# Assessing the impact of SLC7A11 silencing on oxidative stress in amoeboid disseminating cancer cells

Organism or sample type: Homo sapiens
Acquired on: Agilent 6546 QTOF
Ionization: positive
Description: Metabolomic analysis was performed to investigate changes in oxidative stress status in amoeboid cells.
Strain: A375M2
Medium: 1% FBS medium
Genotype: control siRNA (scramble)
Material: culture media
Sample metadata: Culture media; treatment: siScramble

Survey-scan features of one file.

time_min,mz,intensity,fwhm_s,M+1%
6.43,209.091,9.9e5,49,12
6.43,255.096,6.9e5,47,12
6.43,272.122,4.7e5,37,14
6.43,226.117,2.5e5,48,-
6.44,181.096,1.6e5,50,13
6.46,565.219,6.9e4,25,30
6.49,294.104,2.4e6,28,13
6.51,316.086,7.6e4,30,-
6.51,486.032,5.2e4,34,-
6.53,310.076,5.3e4,28,16
6.58,346.010,6.5e4,31,-
6.69,152.069,1.1e6,5,10
6.69,134.059,4.6e5,5,9
6.69,170.080,2.5e5,5,10
6.69,124.075,1.7e5,5,11
6.69,185.091,9.7e4,10,11
6.69,106.064,5.0e4,5,-
6.71,559.138,6.2e4,4,24
6.74,601.152,3.2e5,4,20
6.74,679.187,5.4e4,4,27
6.78,619.163,2.8e6,6,20
6.78,490.121,2.0e5,6,18
6.78,1237.317,1.6e5,5,52
6.78,361.079,1.4e5,6,10
6.78,618.162,1.4e5,6,-
6.78,541.127,1.0e5,6,20
6.78,180.035,9.5e4,6,6
6.78,412.086,9.2e4,6,16
6.78,311.093,8.8e4,6,13
6.78,182.051,7.4e4,6,6
6.78,231.042,6.3e4,6,11
6.78,238.023,5.0e4,5,9
6.78,102.054,4.8e4,6,-
6.79,300.165,2.9e6,6,15
6.79,195.111,4.0e5,5,11
6.79,241.116,9.0e4,6,15
6.79,130.096,5.4e4,6,7
6.81,781.214,5.5e4,5,26
6.83,138.065,3.5e5,7,8
6.83,211.106,3.2e5,6,13
6.83,641.144,2.9e5,5,20
6.83,257.111,1.0e5,7,15
6.83,180.075,7.0e4,7,11
6.83,657.110,6.5e4,8,23
6.83,193.096,5.9e4,7,13
6.84,198.086,2.4e5,7,12
6.86,156.075,1.5e5,9,10
6.88,281.123,3.6e6,7,14
6.88,252.056,2.0e5,6,10
6.88,162.065,1.1e5,8,9
6.88,274.038,7.9e4,6,9
6.88,206.051,7.5e4,7,-
6.88,237.132,5.4e4,10,15
6.89,235.117,2.8e6,8,14
6.89,109.063,2.9e5,8,-
6.89,110.070,2.9e5,9,6
6.91,136.075,7.2e5,5,10
6.91,123.043,4.1e5,5,8
6.91,119.048,2.2e5,5,13
6.91,165.053,1.7e5,5,12
6.91,182.080,1.4e5,5,11
6.91,147.043,8.3e4,5,12
6.91,121.064,4.7e4,5,-
6.93,301.141,5.7e4,12,18
6.94,303.104,1.2e5,10,17
6.98,346.010,6.4e4,22,11
6.99,294.104,2.4e6,6,14
6.99,209.091,1.3e6,6,11
6.99,255.096,7.3e5,6,12
6.99,272.122,4.7e5,6,13
6.99,130.049,4.1e5,6,7
6.99,126.054,3.9e5,6,7
6.99,226.117,2.8e5,6,13
6.99,156.064,1.8e5,6,8
6.99,316.086,7.0e4,6,14
6.99,110.059,6.9e4,7,8
6.99,565.218,6.4e4,5,30
6.99,314.180,5.1e4,7,16
7.01,198.086,8.8e5,5,9
7.01,138.065,3.9e5,4,7
7.01,180.075,1.0e5,5,9
7.04,132.101,1.4e5,24,8
7.04,555.143,6.0e4,7,22
7.06,281.122,1.9e6,7,14
7.06,239.101,5.2e4,7,14
7.08,235.117,1.6e6,7,12
7.08,211.106,3.5e5,8,13
7.08,109.062,1.5e5,7,-
7.08,303.104,1.4e5,6,17
7.08,257.111,1.3e5,9,13
7.08,193.096,7.6e4,8,17
7.08,162.065,5.1e4,7,9
7.09,279.093,1.4e5,8,14
7.14,295.138,8.9e5,6,15
7.14,249.133,3.5e5,5,15
7.16,252.056,2.9e5,6,9
7.16,206.051,2.6e5,6,7
7.16,146.026,1.7e5,6,7
7.16,100.021,1.6e5,7,6
7.16,274.038,1.5e5,5,9
7.16,198.952,7.9e4,27,-
7.16,165.025,7.4e4,7,6
7.16,118.016,5.5e4,7,-
7.18,267.093,5.3e5,13,12
7.18,245.111,5.1e5,8,12
7.19,199.106,9.5e5,15,11
7.19,218.137,3.5e5,6,13
7.19,227.101,1.7e5,17,13
7.19,159.064,5.3e4,6,10
7.21,459.021,5.6e4,14,-
7.24,126.054,4.3e5,18,-
7.24,328.196,3.1e5,11,16
7.24,295.088,5.4e4,6,13
7.26,195.111,3.1e6,14,13
7.26,241.116,6.8e5,14,12
7.26,184.041,3.1e5,6,11
7.26,299.119,1.1e5,6,13
7.26,615.167,5.8e4,7,21
7.26,197.127,5.6e4,6,10
7.29,694.226,1.1e5,5,29
7.33,181.096,5.9e5,6,11
7.33,171.111,1.4e5,21,-
7.34,100.075,2.8e5,21,6
7.34,183.111,5.6e4,6,-
7.36,206.051,1.5e5,5,7
7.36,146.026,1.0e5,5,6
7.36,100.021,1.0e5,5,5
7.36,252.056,9.4e4,5,-
7.36,313.080,5.0e4,13,-
7.38,204.038,7.2e4,7,-
7.41,263.098,1.9e6,15,13
7.43,230.046,1.7e6,9,11
7.43,247.073,9.8e5,9,11
7.43,158.026,6.7e5,9,8
7.43,202.052,2.6e5,9,-
7.43,128.069,1.4e5,18,-
7.43,285.020,4.9e4,9,13
7.44,113.005,3.1e5,14,7
7.44,269.054,1.5e5,11,-
7.44,295.088,8.9e4,6,13
7.44,460.982,6.8e4,10,13
7.44,265.090,5.4e4,5,12
7.44,729.301,4.9e4,7,35
7.46,376.145,8.8e5,8,18
7.46,354.163,4.4e5,9,20
7.46,322.135,1.9e5,6,16
7.49,209.127,1.4e5,5,14
7.49,214.916,1.0e5,18,-
7.49,265.127,7.9e4,6,18
7.49,196.906,7.4e4,18,-
7.49,177.101,4.9e4,10,15
7.51,160.074,6.7e5,6,12
7.51,328.098,9.9e4,8,-
7.51,804.234,6.3e4,7,33
7.51,257.055,5.4e4,5,-
7.53,130.064,1.0e5,5,12
7.54,487.241,7.0e5,12,21
7.56,212.036,3.8e5,10,11
7.56,300.153,5.3e4,10,-
7.58,307.098,2.6e6,8,12
7.58,201.068,1.6e6,9,10
7.58,290.071,7.1e5,8,11
7.58,329.079,2.5e5,11,12
7.58,613.188,9.3e4,5,22
7.58,186.057,7.3e4,10,11
7.58,306.096,6.3e4,8,-
7.61,372.608,1.5e5,11,33
7.61,278.569,1.4e5,11,23
7.61,1487.410,1.1e5,8,65
7.61,182.051,6.2e4,10,8
7.61,537.131,4.7e4,10,27
7.63,744.210,4.2e6,9,29
7.63,130.049,2.3e5,10,6
7.63,743.208,2.2e5,9,-
7.63,209.090,2.2e5,10,13
7.63,490.120,1.9e5,10,18
7.63,615.167,1.7e5,11,26
7.63,255.095,1.6e5,11,17
7.63,361.079,1.4e5,10,12
7.63,666.173,8.2e4,9,30
7.63,427.089,7.9e4,11,15
7.63,436.139,7.7e4,10,18
7.63,180.035,7.1e4,10,-
7.63,311.092,6.7e4,10,15
7.63,248.061,5.9e4,11,-
7.63,143.080,5.9e4,11,8
7.63,412.085,5.4e4,10,18
7.63,246.045,5.3e4,11,-
7.63,142.031,4.7e4,11,9
7.64,726.198,2.1e5,7,32
7.64,745.265,5.7e4,9,43
7.64,238.022,5.2e4,9,-
7.64,341.092,4.6e4,10,29
7.66,782.155,6.6e4,12,-
7.68,397.206,3.0e6,6,24
7.68,209.127,9.2e5,6,12
7.68,766.190,2.2e5,12,29
7.68,255.132,5.8e4,6,18
7.69,391.581,7.4e4,13,30
7.69,120.043,5.8e4,5,-
